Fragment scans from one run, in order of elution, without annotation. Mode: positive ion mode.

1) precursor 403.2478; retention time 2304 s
mz,intensity
114.084,18
129.983,16
133.051,20
183.023,17
184.069,22
250.076,19
274.123,17
286.258,18
335.093,17
343.225,17
345.173,21
400.308,20
401.273,38
403.246,100

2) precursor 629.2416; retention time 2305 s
mz,intensity
114.065,25
182.163,23
309.130,30
311.206,27
318.710,28
525.223,26
553.221,100
554.221,44
555.220,31
586.433,32
627.338,28
627.405,31
627.466,30
629.238,35

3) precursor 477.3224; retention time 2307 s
mz,intensity
121.012,10
207.029,7
215.094,6
223.146,6
288.084,8
301.211,8
377.190,10
379.231,6
420.223,11
474.345,19
475.326,8
475.402,13
475.484,7
477.317,100

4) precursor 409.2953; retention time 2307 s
mz,intensity
209.061,13
212.117,15
218.882,17
238.110,13
259.207,13
264.264,15
305.159,14
347.249,21
349.270,23
366.267,13
406.289,13
407.274,81
407.442,14
409.294,100

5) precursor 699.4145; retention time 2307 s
mz,intensity
301.846,11
317.195,10
347.194,47
347.258,13
348.198,18
360.324,24
361.323,13
410.753,12
574.340,12
575.188,10
697.438,31
697.464,21
697.472,17
699.409,100

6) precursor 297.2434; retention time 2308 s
mz,intensity
158.970,49
182.098,49
203.133,69
210.126,44
225.039,41
226.941,67
226.971,53
247.053,49
252.146,43
256.167,36
257.241,100
267.996,47
281.056,43
295.111,63

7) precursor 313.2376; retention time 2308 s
mz,intensity
139.013,2
153.052,3
169.017,2
170.967,2
218.003,3
224.154,3
240.915,2
242.074,2
256.164,3
272.850,3
296.353,2
311.204,2
311.255,28
313.235,100

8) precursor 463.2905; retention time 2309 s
mz,intensity
148.084,46
163.902,49
216.134,47
223.073,78
225.045,100
281.048,50
299.066,77
302.102,47
430.095,50
433.266,45
460.325,60
461.227,53
461.341,55
461.395,66

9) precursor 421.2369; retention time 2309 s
mz,intensity
106.867,26
139.041,29
148.074,41
153.050,32
218.153,38
238.169,27
284.122,27
321.141,28
352.267,44
405.261,33
419.265,88
419.296,44
419.348,37
421.234,100

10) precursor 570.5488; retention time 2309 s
mz,intensity
153.060,37
173.161,45
205.045,44
272.174,40
311.294,100
312.294,95
321.262,43
324.156,37
325.145,38
485.380,36
522.522,38
568.363,53
568.534,39
570.548,98

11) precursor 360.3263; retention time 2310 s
mz,intensity
70.894,12
110.105,16
139.114,17
147.081,21
158.960,12
194.083,16
197.084,25
273.176,14
301.194,21
320.197,14
357.260,15
358.263,67
358.361,24
360.327,100

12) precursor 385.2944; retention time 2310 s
mz,intensity
128.052,15
135.115,15
137.062,20
184.180,17
202.123,16
238.138,14
258.187,16
273.030,52
274.036,18
307.279,14
317.218,14
383.245,27
383.272,17
385.294,100

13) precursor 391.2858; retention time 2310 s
mz,intensity
142.066,17
174.091,13
247.141,12
263.184,10
289.139,12
326.021,12
333.199,12
374.309,11
379.336,12
388.208,12
388.289,27
389.195,26
389.264,100
391.283,71

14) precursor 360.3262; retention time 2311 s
mz,intensity
61.954,19
218.115,17
226.947,16
233.961,19
248.230,16
264.233,27
286.295,14
300.197,21
321.190,14
321.240,20
357.266,23
358.261,79
358.393,19
360.322,100

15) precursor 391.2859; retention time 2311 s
mz,intensity
137.057,11
156.094,10
173.135,11
180.139,11
262.181,11
278.036,11
323.202,11
324.202,12
378.260,10
388.302,15
389.166,16
389.200,10
389.264,78
391.281,100

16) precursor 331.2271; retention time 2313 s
mz,intensity
203.099,9
240.267,9
263.045,8
265.962,9
283.214,10
288.189,8
291.182,10
310.267,10
314.270,12
329.169,12
329.200,9
329.248,12
329.326,8
331.225,100

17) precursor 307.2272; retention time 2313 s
mz,intensity
62.986,9
197.087,12
223.125,9
240.723,9
246.123,10
247.757,9
260.175,10
267.047,9
281.766,9
291.202,11
305.160,13
305.248,45
305.304,11
307.224,100

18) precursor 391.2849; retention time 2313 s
mz,intensity
219.174,11
248.149,8
254.249,8
254.953,8
275.122,14
322.257,9
323.197,15
347.193,10
360.996,11
379.866,11
388.285,10
389.203,9
389.265,44
391.283,100

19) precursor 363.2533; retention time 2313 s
mz,intensity
137.061,11
191.000,12
230.901,13
247.169,12
247.241,17
252.055,13
289.965,16
303.229,11
304.229,12
313.227,13
361.253,19
361.268,21
361.333,35
363.251,100

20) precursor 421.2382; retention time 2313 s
mz,intensity
86.953,36
141.089,30
160.985,36
218.153,100
270.153,32
278.152,41
286.032,34
287.150,36
321.146,33
361.196,32
419.240,57
419.270,58
419.320,89
421.233,86

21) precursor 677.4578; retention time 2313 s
mz,intensity
149.063,18
264.210,16
266.177,17
275.092,16
301.777,17
313.255,17
323.193,100
336.292,16
338.341,36
542.319,16
674.512,20
675.457,26
675.501,28
677.452,47

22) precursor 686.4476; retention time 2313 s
mz,intensity
184.079,42
200.123,25
214.162,22
273.176,29
307.865,25
317.201,29
325.234,41
359.267,26
372.713,31
491.300,26
683.429,36
684.413,28
684.532,29
686.443,100

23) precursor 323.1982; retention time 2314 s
mz,intensity
116.068,10
135.110,12
158.078,10
165.066,10
228.135,9
305.249,10
307.264,9
308.144,8
321.129,9
321.203,15
321.238,61
321.280,13
321.331,8
323.196,100

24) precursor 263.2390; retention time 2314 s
mz,intensity
111.077,29
112.075,26
129.987,28
133.014,24
149.131,23
193.156,19
208.104,26
215.979,35
222.113,21
223.119,23
229.848,30
232.121,37
245.222,23
261.132,100

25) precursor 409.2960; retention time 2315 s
mz,intensity
144.824,44
146.081,47
263.106,45
296.254,39
300.197,42
308.227,39
347.245,41
347.293,54
350.280,39
371.162,47
396.223,40
403.997,39
407.278,100
407.326,70

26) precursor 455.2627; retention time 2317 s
mz,intensity
74.902,11
93.068,10
135.120,11
145.813,11
165.094,12
210.184,10
223.099,11
229.164,12
315.181,11
421.219,12
452.338,11
453.266,17
453.331,20
455.262,100

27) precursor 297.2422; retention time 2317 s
mz,intensity
158.099,17
177.064,11
187.120,11
191.085,20
192.079,14
220.080,47
221.087,19
233.083,16
236.111,16
248.109,100
249.114,33
279.240,16
295.105,11
297.239,60

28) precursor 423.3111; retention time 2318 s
mz,intensity
123.106,27
124.084,23
133.052,59
135.120,27
148.113,26
149.047,36
151.034,24
190.122,27
218.165,44
220.105,26
256.980,25
350.210,29
421.241,54
423.308,100

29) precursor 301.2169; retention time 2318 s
mz,intensity
100.889,5
163.882,5
187.128,8
212.236,5
221.074,4
222.211,4
228.749,4
239.226,6
251.119,6
283.262,4
299.054,5
299.243,5
299.353,5
301.214,100

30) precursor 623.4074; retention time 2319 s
mz,intensity
319.905,15
322.268,11
323.195,100
324.198,26
325.148,12
343.221,31
347.194,18
392.278,12
592.383,13
620.444,18
620.905,21
621.364,17
621.424,25
623.405,78

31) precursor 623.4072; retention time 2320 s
mz,intensity
146.019,8
254.122,9
323.195,79
324.199,18
331.209,9
344.223,12
348.203,9
359.211,8
454.215,8
594.383,10
620.921,14
621.392,10
621.438,18
623.405,100

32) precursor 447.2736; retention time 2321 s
mz,intensity
163.124,27
165.061,27
182.083,32
194.094,28
235.149,29
387.279,33
429.305,32
431.268,46
433.248,50
434.254,44
445.314,37
445.337,47
445.404,27
447.270,100

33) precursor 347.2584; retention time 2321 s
mz,intensity
165.127,6
201.103,7
221.163,10
223.979,9
296.049,10
301.259,8
311.034,9
315.092,9
327.282,9
331.238,6
345.151,6
345.232,8
345.260,8
347.256,100

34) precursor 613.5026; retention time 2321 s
mz,intensity
146.982,24
168.038,25
195.110,25
335.210,45
336.241,23
338.283,24
338.349,27
339.172,33
356.351,23
516.293,32
577.155,26
610.395,33
611.427,31
613.501,100

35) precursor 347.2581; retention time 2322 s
mz,intensity
135.122,11
162.079,8
164.073,9
188.114,10
189.171,10
213.182,8
287.217,11
290.036,8
306.209,8
309.251,8
316.219,9
345.210,9
345.242,15
347.255,100

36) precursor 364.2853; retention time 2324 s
mz,intensity
108.042,7
110.054,6
132.105,7
137.059,7
145.095,9
159.924,6
166.100,8
173.080,6
197.112,6
259.201,6
325.216,6
361.368,7
362.251,7
364.282,100

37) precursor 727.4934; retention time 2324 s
mz,intensity
171.116,6
280.186,7
322.285,7
323.195,100
323.241,7
324.199,20
388.187,7
427.278,11
428.170,6
428.285,11
454.245,7
544.438,8
683.418,7
686.435,10

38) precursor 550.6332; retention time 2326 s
mz,intensity
184.885,5
240.097,5
267.135,5
298.293,5
298.342,9
302.289,4
461.326,4
482.370,5
507.419,5
548.199,5
548.310,5
548.451,4
548.921,5
550.629,100

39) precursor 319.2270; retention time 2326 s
mz,intensity
87.978,11
143.092,21
219.138,12
219.165,11
246.829,15
248.055,14
261.222,11
263.171,11
264.165,20
276.199,18
279.228,15
291.134,11
317.203,16
319.226,100

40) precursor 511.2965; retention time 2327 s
mz,intensity
203.057,29
203.116,25
204.141,29
233.107,29
239.131,31
356.231,27
430.297,26
494.347,38
494.904,27
508.380,34
509.223,27
509.336,29
509.483,27
511.292,100

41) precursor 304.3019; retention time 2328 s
mz,intensity
91.056,20
110.951,15
164.846,26
187.024,26
201.120,21
204.869,31
206.161,33
212.235,14
256.273,16
285.226,16
286.241,19
287.224,35
302.238,45
304.301,100

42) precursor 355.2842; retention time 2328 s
mz,intensity
111.062,16
161.139,19
179.105,24
203.128,16
226.154,16
237.133,21
257.277,18
296.733,16
312.242,20
312.942,23
336.294,15
353.258,30
353.315,16
355.281,100

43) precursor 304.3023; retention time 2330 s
mz,intensity
91.054,22
123.117,24
158.978,27
160.087,16
188.155,17
212.240,58
213.254,17
225.144,20
256.164,16
272.199,17
289.169,19
302.241,34
302.271,17
304.298,100

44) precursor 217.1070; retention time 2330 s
mz,intensity
146.060,29
158.096,31
159.087,21
174.088,34
175.092,28
178.129,24
197.948,7
201.165,7
202.134,33
214.823,15
215.091,30
215.155,26
217.104,100

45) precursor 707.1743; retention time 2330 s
mz,intensity
133.088,19
231.131,20
245.147,21
303.192,27
414.231,19
437.285,23
482.273,20
553.347,22
617.392,20
703.484,27
704.487,25
705.506,100
705.616,21
707.165,72

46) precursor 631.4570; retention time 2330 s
mz,intensity
117.091,42
193.073,42
235.158,48
247.131,38
331.230,36
337.233,36
351.213,42
479.277,46
511.347,47
544.916,53
599.373,39
617.464,51
628.427,47
629.439,100

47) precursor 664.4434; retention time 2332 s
mz,intensity
90.006,21
215.146,22
311.286,20
323.200,26
325.216,22
370.252,22
509.380,22
628.392,29
628.931,24
661.455,29
661.497,25
662.490,29
662.539,24
664.439,100

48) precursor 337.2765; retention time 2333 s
mz,intensity
60.081,15
95.088,15
123.122,13
147.112,15
152.146,16
163.152,14
184.163,13
187.152,12
194.122,13
238.129,13
248.043,13
263.229,12
335.234,12
337.276,100

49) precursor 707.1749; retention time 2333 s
mz,intensity
160.126,24
194.122,23
307.265,24
308.909,29
355.230,38
356.233,45
358.243,34
374.305,30
377.265,28
704.476,27
705.407,31
705.468,36
705.509,55
707.171,100

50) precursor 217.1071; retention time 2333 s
mz,intensity
105.136,27
148.073,38
157.152,32
160.095,39
164.981,17
215.014,30
215.164,30
217.105,100

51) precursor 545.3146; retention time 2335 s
mz,intensity
135.117,33
163.075,40
163.109,34
189.078,36
191.931,39
193.054,33
257.216,39
274.140,36
283.264,35
315.121,38
430.829,36
472.289,33
513.371,34
543.355,100

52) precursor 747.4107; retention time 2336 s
mz,intensity
109.111,19
135.012,25
177.163,17
280.196,17
469.220,17
677.398,23
679.419,100
679.484,22
680.421,91
732.216,19
733.513,58
735.746,19
745.497,20
747.410,24

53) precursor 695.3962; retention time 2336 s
mz,intensity
187.076,26
271.151,34
311.298,75
339.161,51
343.222,30
343.284,27
344.220,26
383.332,43
583.365,34
664.434,32
693.426,45
693.476,38
693.622,30
695.395,100

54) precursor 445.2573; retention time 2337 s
mz,intensity
167.083,5
185.098,4
189.127,4
279.248,6
299.033,4
355.184,5
377.177,5
377.266,100
378.268,21
379.277,8
387.248,5
442.353,5
443.294,9
443.313,5

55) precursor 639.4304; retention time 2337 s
mz,intensity
126.090,32
129.076,35
163.114,31
191.853,30
218.118,38
219.175,100
220.178,33
264.262,34
283.269,61
288.152,35
295.101,30
369.239,31
461.976,36
637.413,84

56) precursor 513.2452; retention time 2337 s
mz,intensity
136.063,36
158.962,65
163.040,38
178.060,41
215.024,53
218.156,41
360.780,57
377.266,100
378.270,45
386.250,43
445.298,41
496.344,45
510.383,42
511.352,77

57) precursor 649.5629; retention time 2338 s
mz,intensity
158.970,75
197.132,49
226.952,47
236.269,60
263.233,75
294.936,100
333.173,47
479.430,47
630.604,45
646.391,60
646.469,64
646.550,43
647.405,66
647.451,50

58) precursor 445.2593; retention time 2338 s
mz,intensity
145.102,8
218.024,7
239.241,6
271.141,6
377.266,100
378.271,38
378.338,7
379.262,6
401.295,6
429.314,7
431.283,6
442.265,6
443.286,11
443.334,10

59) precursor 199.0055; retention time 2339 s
mz,intensity
105.065,21
123.855,21
130.966,49
132.962,19
148.975,100
149.980,17
150.971,18
156.079,18
159.984,28
169.071,17
182.099,19
183.101,22
185.131,21
199.005,55

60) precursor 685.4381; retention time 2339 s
mz,intensity
148.076,28
317.200,43
332.187,29
332.227,26
356.233,26
377.196,30
403.254,28
596.757,26
616.394,28
681.420,95
682.420,100
683.428,57
683.500,41
685.440,58

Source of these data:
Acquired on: maXis
This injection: run type: medium control; material: plant feed; dose: 8 mg per 100 uL
Title: Autism MIA mouse model 20140808
MassIVE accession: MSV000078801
